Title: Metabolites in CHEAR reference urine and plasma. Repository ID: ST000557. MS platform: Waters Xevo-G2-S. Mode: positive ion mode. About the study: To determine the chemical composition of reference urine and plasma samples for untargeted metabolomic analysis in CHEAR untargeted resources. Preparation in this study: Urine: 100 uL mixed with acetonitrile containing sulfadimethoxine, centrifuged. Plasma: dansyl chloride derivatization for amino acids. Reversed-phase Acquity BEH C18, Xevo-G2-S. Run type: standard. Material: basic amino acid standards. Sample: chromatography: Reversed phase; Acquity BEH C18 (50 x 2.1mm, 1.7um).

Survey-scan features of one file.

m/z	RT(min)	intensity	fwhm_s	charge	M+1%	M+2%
188.053	7.60	2.0e4	3	-	-	-
790.588	7.60	9.6e3	4	-	-	-
144.081	7.60	2.6e3	7	-	-	-
269.958	7.60	2.1e3	7	-	-	-
452.337	7.60	2.0e3	12	-	-	-
149.016	7.60	1.9e3	15	-	-	-
746.561	7.62	1.9e4	6	-	-	-
747.555	7.62	6.0e3	4	-	-	-
140.997	7.62	1.7e3	24	-	-	-
437.134	7.64	4.2e4	5	1	17	14
658.509	7.64	3.9e4	5	1	34	-
702.534	7.64	2.5e4	4	-	-	-
663.457	7.64	1.2e4	5	-	-	-
663.489	7.64	6.3e3	5	-	-	-
173.115	7.64	1.8e3	34	-	-	-
614.484	7.65	4.8e4	4	1	26	-
619.438	7.65	2.4e4	4	-	-	-
570.457	7.67	5.4e4	5	1	31	-
526.432	7.67	5.0e4	5	1	26	-
531.387	7.67	2.7e4	7	-	-	-
510.436	7.67	1.1e4	4	-	-	-
554.465	7.67	5.6e3	5	-	-	-
439.114	7.67	3.6e3	5	-	-	-
184.988	7.67	3.4e3	11	-	-	-
274.049	7.67	2.3e3	13	-	-	-
285.333	7.67	1.9e3	8	-	-	-
443.335	7.69	4.6e4	5	1	18	-
482.404	7.69	3.5e4	4	-	-	-
487.359	7.69	3.4e4	5	1	21	-
575.415	7.69	1.6e4	5	-	-	-
394.358	7.69	2.7e3	9	-	-	-
399.307	7.70	1.9e4	5	-	-	-
438.377	7.70	1.7e4	3	1	22	-
355.281	7.70	1.3e4	6	1	11	-
422.384	7.70	1.2e4	6	-	-	-
377.324	7.70	3.2e3	5	-	-	-
311.260	7.70	2.3e3	4	-	-	-
423.382	7.70	2.0e3	5	-	-	-
450.308	7.70	1.9e3	8	-	-	-
279.094	7.72	1.2e4	44	1	23	-
